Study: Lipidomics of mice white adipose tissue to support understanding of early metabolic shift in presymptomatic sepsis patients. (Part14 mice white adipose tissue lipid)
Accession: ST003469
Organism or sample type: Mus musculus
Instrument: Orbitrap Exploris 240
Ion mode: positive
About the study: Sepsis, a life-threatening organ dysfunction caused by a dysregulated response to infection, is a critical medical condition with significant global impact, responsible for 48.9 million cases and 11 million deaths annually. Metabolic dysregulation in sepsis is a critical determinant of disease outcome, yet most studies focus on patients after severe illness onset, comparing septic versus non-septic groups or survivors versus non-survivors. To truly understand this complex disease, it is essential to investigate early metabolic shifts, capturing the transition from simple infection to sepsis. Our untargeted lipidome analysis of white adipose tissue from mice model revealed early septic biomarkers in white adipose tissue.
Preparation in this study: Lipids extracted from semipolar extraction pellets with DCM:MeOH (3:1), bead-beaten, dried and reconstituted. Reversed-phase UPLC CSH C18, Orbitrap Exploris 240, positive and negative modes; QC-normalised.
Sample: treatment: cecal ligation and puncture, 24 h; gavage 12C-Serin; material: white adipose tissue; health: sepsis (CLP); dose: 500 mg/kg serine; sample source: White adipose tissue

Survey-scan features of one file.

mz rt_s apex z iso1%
519.138 379 1.1e6 - -
654.247 379 7.2e5 1 65
688.526 380 2.7e5 - -
717.229 380 2.2e5 - -
707.169 381 1.6e6 1 56
579.106 381 6.4e5 1 60
728.231 381 4.3e5 1 74
368.425 381 3.0e5 - -
563.074 381 8.0e5 1 53
758.560 381 3.6e5 - -
769.140 381 2.3e5 - -
758.276 382 7.7e5 1 65
716.229 382 3.9e5 - -
475.004 382 2.5e5 1 50
672.241 382 2.3e5 - -
727.234 382 2.3e5 - -
925.273 383 2.2e5 - -
955.244 383 2.1e5 - -
819.172 383 1.2e6 1 73
968.260 383 6.7e5 1 86
779.232 383 5.0e5 - -
801.162 383 4.0e5 1 77
740.547 383 3.9e5 1 49
956.242 383 2.2e5 1 71
912.197 384 1.8e6 1 81
841.153 384 4.0e5 - -
842.154 384 3.8e5 1 79
729.123 384 2.9e5 1 71
864.228 385 1.4e6 1 68
940.228 385 5.7e5 1 82
878.241 385 3.4e5 - -
857.129 385 3.2e5 1 80
804.550 385 3.1e5 1 60
954.241 385 2.6e5 - -
731.209 385 2.5e5 1 65
450.431 385 8.2e5 1 32
726.531 385 5.6e5 1 59
681.471 385 3.2e5 1 45
730.208 385 2.9e5 - -
986.216 386 4.9e5 1 87
560.903 387 3.9e5 2 71
714.507 389 5.4e5 1 47
654.247 390 9.5e5 1 51
788.232 390 2.6e5 1 66
522.151 390 4.3e5 1 45
647.145 390 2.3e5 1 53
760.201 391 1.3e6 1 74
892.257 391 5.3e5 - -
519.139 391 5.2e5 - -
520.140 391 3.1e5 - -
856.586 391 2.4e5 1 51
446.121 393 2.7e5 - -
893.258 393 5.3e5 1 77
966.259 393 2.4e5 1 74
288.922 394 2.6e5 - -
764.522 394 4.4e5 - -
777.579 394 2.7e5 - -
758.276 395 2.7e6 1 62
716.229 395 1.3e6 1 62
740.559 395 6.7e5 1 49
593.158 395 5.1e5 1 50
670.240 395 4.1e5 1 69
344.228 395 2.5e5 - -
746.221 395 2.4e5 1 61
613.165 395 2.4e5 - -
791.122 395 2.2e5 - -
728.230 396 2.0e6 1 71
579.106 396 1.7e6 1 58
769.140 396 6.1e5 1 77
832.584 396 4.2e5 - -
432.280 396 2.7e5 - -
614.160 396 2.4e5 - -
798.156 396 2.1e5 - -
202.078 396 2.5e6 1 12
563.074 396 2.1e6 1 57
475.003 396 6.9e5 1 46
655.195 396 6.7e5 - -
203.086 396 5.0e5 - -
727.234 396 3.2e5 - -
759.234 396 2.3e5 - -
616.463 396 2.1e5 - -
760.463 396 2.1e5 - -
651.145 397 2.4e6 1 56
656.194 397 6.0e5 1 49
612.164 397 5.9e5 - -
684.203 397 3.7e5 - -
523.098 397 2.8e5 - -
845.120 397 2.5e5 - -
439.997 397 2.1e5 - -
874.073 397 2.1e5 - -
690.543 398 2.2e5 - -
833.588 399 2.7e5 - -
915.196 400 8.0e5 1 53
376.396 400 6.0e5 1 33
659.491 400 5.2e5 2 91
764.556 400 3.7e5 - -
570.547 401 2.1e6 1 40
742.561 401 1.4e6 1 42
758.580 401 2.7e5 - -
756.554 402 2.3e6 1 48
744.554 402 1.9e6 1 44
730.537 402 3.2e5 1 60
746.513 402 2.4e5 1 51
371.264 405 4.0e5 2 37
986.216 405 2.9e5 1 81
766.574 405 2.5e5 1 43
696.497 406 1.5e6 1 45
1000.268 406 5.2e5 1 96
764.521 406 3.7e5 1 46
578.478 406 2.2e5 1 37
725.557 408 9.8e5 1 43
801.161 408 2.8e5 1 75
864.230 409 6.1e5 1 72
520.225 409 3.8e5 1 45
787.528 409 2.3e5 - -
836.199 410 1.5e6 1 75
892.256 410 3.7e5 1 81
640.232 410 1.0e6 1 60
740.522 413 1.1e6 1 50
940.228 413 7.8e5 1 88
828.552 413 4.2e5 1 53
954.244 413 3.5e5 1 86
968.259 414 8.1e5 1 87
910.218 414 6.3e5 1 83
912.197 415 1.8e6 1 89
956.246 415 2.7e5 - -
416.365 415 2.6e5 1 33
764.560 415 2.1e5 1 59
770.570 416 3.6e5 1 53
772.527 416 2.5e5 1 57
1164.138 418 2.7e5 1 110
762.201 419 3.6e5 1 46
760.200 421 6.5e5 1 70
604.494 421 3.8e5 1 47
986.216 423 6.4e5 1 89
1001.269 423 2.7e5 1 90
1043.279 423 2.6e5 1 82
1042.279 423 2.4e5 - -
737.641 426 2.6e5 - -
686.219 428 5.3e5 1 70
729.590 430 6.5e5 1 57
836.544 430 3.4e5 1 49
430.089 432 2.7e5 - -
776.290 432 6.5e5 - -
771.273 432 5.7e5 - -
651.146 432 3.2e5 - -
758.276 432 3.0e5 1 70
388.254 433 2.4e5 - -
667.177 434 2.3e6 1 65
800.322 434 2.1e6 1 81
786.310 434 1.3e6 1 74
790.247 434 1.1e6 1 77
836.198 434 6.7e5 1 79
203.086 434 6.6e5 - -
429.089 434 6.5e5 - -
355.070 434 6.0e5 1 39
746.190 434 5.2e5 - -
750.216 434 2.9e5 1 52
749.216 434 2.5e5 - -
224.128 434 9.6e5 - -
765.191 434 9.1e5 1 59
745.191 434 6.8e5 - -
785.285 434 5.9e5 - -
670.176 434 5.6e5 1 45
359.029 434 5.5e5 1 27
445.120 434 5.0e5 - -
299.062 434 4.1e5 - -
818.274 434 3.4e5 - -
446.120 435 2.8e5 1 43
752.255 435 2.3e5 - -
777.286 435 2.3e5 - -
760.201 435 2.8e6 1 75
839.198 435 2.4e5 - -
754.535 436 4.8e5 1 40
816.263 436 4.7e5 1 76
910.219 436 2.9e5 - -
819.274 436 2.1e5 - -
510.488 437 3.3e5 1 37
912.208 437 3.1e5 1 83
492.478 437 3.1e5 1 42
880.284 438 2.1e5 - -
454.462 439 3.3e5 1 33
911.219 439 2.2e5 - -
906.314 441 4.6e5 1 85
1000.267 441 3.5e5 1 89
658.541 443 4.2e5 1 51
630.510 443 1.4e6 1 42
672.559 443 2.4e5 1 45
786.504 443 2.2e5 1 54
635.465 444 6.7e5 1 47
651.438 444 5.2e5 1 40
862.288 444 4.9e5 - -
863.289 444 4.5e5 1 85
804.551 445 1.5e6 1 47
866.523 445 2.6e5 1 54
820.528 445 2.2e5 1 69
941.544 445 2.4e5 1 42
748.528 448 4.2e5 - -
729.590 449 2.2e5 - -
722.512 450 3.5e5 - -
749.531 450 2.4e5 - -
554.478 451 4.5e5 1 39
559.433 451 2.7e5 1 48
575.407 451 2.2e5 1 40
659.527 451 3.0e5 1 52
865.651 451 2.4e5 1 63
222.112 453 2.3e5 - -
788.233 453 8.0e5 - -
868.242 454 2.8e5 1 82
761.292 454 2.2e5 1 68
842.155 454 2.1e5 - -
789.234 455 7.0e5 1 67
687.219 455 6.7e5 - -
761.111 455 2.5e5 - -
857.185 455 2.7e6 1 80
873.160 455 2.6e6 1 72
817.193 455 2.6e6 1 77
879.242 455 7.4e5 - -
688.217 455 6.1e5 - -
821.181 455 4.3e5 1 41
702.493 455 2.5e5 2 82
570.458 455 2.3e5 - -
790.537 456 2.0e6 1 55
864.230 456 8.1e5 1 77
893.257 456 5.9e5 - -
912.200 456 4.1e5 1 83
892.258 456 3.5e5 - -
841.153 456 2.4e5 - -
836.199 457 2.5e6 1 78
686.219 457 1.1e6 - -
878.242 457 6.7e5 - -
705.591 457 1.7e6 1 44
604.493 457 4.5e5 1 43
857.129 457 2.6e5 1 83
536.504 458 2.7e6 1 42
518.493 458 1.8e6 1 39
609.593 458 8.6e5 1 43
892.540 458 2.8e5 - -
689.217 458 2.3e5 - -
802.161 458 2.1e5 - -
558.486 458 1.0e6 1 40
830.567 458 4.7e5 - -
389.397 459 3.5e5 - -
574.460 460 2.2e5 1 46
371.240 460 2.2e5 - -
834.599 460 4.9e5 - -
630.509 460 4.6e5 1 52
831.570 460 3.6e5 - -
635.465 460 2.8e5 - -
863.286 461 2.9e5 1 77
812.549 462 4.6e5 1 46
843.524 462 4.3e5 - -
686.182 462 4.1e5 1 46
918.547 462 2.7e5 - -
942.527 462 2.7e5 1 57
986.219 462 2.6e5 1 83
797.161 462 2.4e6 1 68
781.187 462 2.1e6 1 78
796.525 462 1.4e6 1 56
832.295 462 5.4e5 - -
833.294 462 4.7e5 1 80
835.604 462 4.4e5 - -
862.288 462 3.0e5 - -
629.195 462 3.0e5 - -
832.498 462 2.2e5 - -
202.078 463 2.8e6 1 10
848.542 463 5.1e5 1 45
398.762 463 4.4e5 2 62
758.223 463 4.2e5 1 71
914.530 463 3.3e5 1 67
777.542 463 3.3e5 2 101
781.054 463 3.2e5 - -
711.203 463 2.8e5 - -
985.530 463 2.8e5 - -
831.658 463 2.6e5 - -
817.622 463 2.4e5 - -
725.165 463 2.4e5 - -
816.621 463 2.4e5 - -
842.522 464 8.6e5 - -
803.249 464 7.0e5 - -
790.249 464 6.5e5 1 72
759.482 464 6.5e5 - -
203.086 464 6.2e5 - -
802.246 464 5.1e5 - -
917.544 464 4.1e5 - -
769.558 464 2.5e5 - -
616.463 464 2.3e5 - -
878.519 464 2.1e5 - -
910.511 464 4.1e5 1 48
844.528 464 2.1e5 - -
690.508 468 3.7e5 - -
906.312 470 2.6e5 - -
580.494 471 9.5e5 1 42
585.449 471 5.3e5 1 40
601.422 471 3.9e5 - -
907.316 471 2.8e5 - -
608.526 472 2.6e5 1 38
742.284 473 4.2e5 1 69
717.589 473 3.6e5 1 47
721.163 473 3.3e5 1 46
446.121 474 2.2e5 - -
593.158 475 4.4e5 1 61
566.457 475 4.1e5 1 43
801.584 475 2.1e5 - -
908.293 475 9.4e5 - -
909.295 475 8.8e5 1 71
894.277 475 5.0e5 - -
895.278 475 4.7e5 1 74
690.543 475 4.5e5 - -
969.260 475 3.6e5 1 73
868.538 475 3.0e5 - -
873.160 475 3.0e5 1 81
857.184 475 2.6e5 1 82
822.540 475 2.2e5 - -
852.230 476 2.0e6 1 79
880.261 476 9.5e5 1 85
834.600 476 5.5e5 1 55
940.227 476 3.3e5 1 76
968.258 476 3.0e5 - -
820.585 476 2.4e5 1 60
806.567 477 1.4e6 1 48
452.363 477 9.0e5 1 30
912.197 477 6.1e5 1 84
536.504 477 5.2e5 1 38
518.493 477 4.0e5 1 42
468.337 477 3.8e5 1 36
488.434 477 3.8e5 - -
762.504 480 3.3e5 - -
718.529 481 2.1e5 - -
720.554 481 9.2e5 - -
760.201 482 8.5e5 - -
761.202 483 8.2e5 - -
371.101 485 1.5e6 - -
879.284 485 1.0e6 - -
716.523 485 8.4e5 - -
361.026 485 6.8e5 - -
1166.134 485 5.9e5 1 74
816.214 485 2.4e6 1 72
951.281 485 2.3e6 - -
938.286 485 1.9e6 1 91
225.043 485 1.2e6 - -
308.026 485 1.0e6 - -
1221.201 485 7.1e5 1 116
227.022 485 6.1e5 - -
1164.136 485 5.8e5 - -
965.297 486 2.6e6 - -
925.113 486 1.9e6 1 82
429.089 486 1.4e6 - -
892.295 486 7.4e5 - -
231.063 486 7.0e5 - -
268.978 487 2.0e6 - -
285.010 487 1.6e6 - -
231.571 487 1.0e6 - -
977.283 487 8.5e5 - -
203.086 487 2.7e6 - -
231.071 487 1.3e6 - -
445.120 487 1.1e6 - -
281.051 487 7.7e5 - -
655.123 487 7.6e5 - -
654.125 487 6.9e5 - -
227.449 487 6.5e5 - -
231.820 487 6.1e5 - -
815.214 488 2.6e6 - -
949.196 488 2.2e6 1 44
833.224 488 1.4e6 - -
356.070 488 1.3e6 - -
878.283 488 1.3e6 - -
357.067 488 1.2e6 - -
906.314 488 9.1e5 - -
430.089 488 8.8e5 - -
909.246 488 7.7e5 1 87
231.321 488 7.4e5 - -
976.280 488 7.0e5 - -
975.280 488 6.8e5 - -
924.427 489 1.8e6 - -
628.195 489 7.3e5 - -
248.059 489 5.5e5 - -
653.124 489 1.5e6 - -
341.018 489 6.4e5 - -
836.221 490 6.3e5 - -
463.130 490 4.2e5 - -
834.225 490 1.2e6 - -
372.101 490 4.1e5 - -
804.489 492 3.3e5 - -
744.260 492 3.9e5 1 66
601.423 492 2.2e5 - -
716.559 493 1.7e6 1 46
580.494 493 5.9e5 1 49
702.212 493 5.1e5 - -
740.521 493 3.0e5 - -
788.519 493 3.0e5 - -
596.223 493 2.8e5 - -
877.157 494 8.7e5 - -
848.516 494 2.4e5 - -
817.192 494 2.7e6 - -
818.194 494 2.3e6 1 82
747.152 494 5.2e5 1 37
867.246 494 4.6e5 1 88
791.572 494 4.5e5 - -
878.244 494 3.9e5 - -
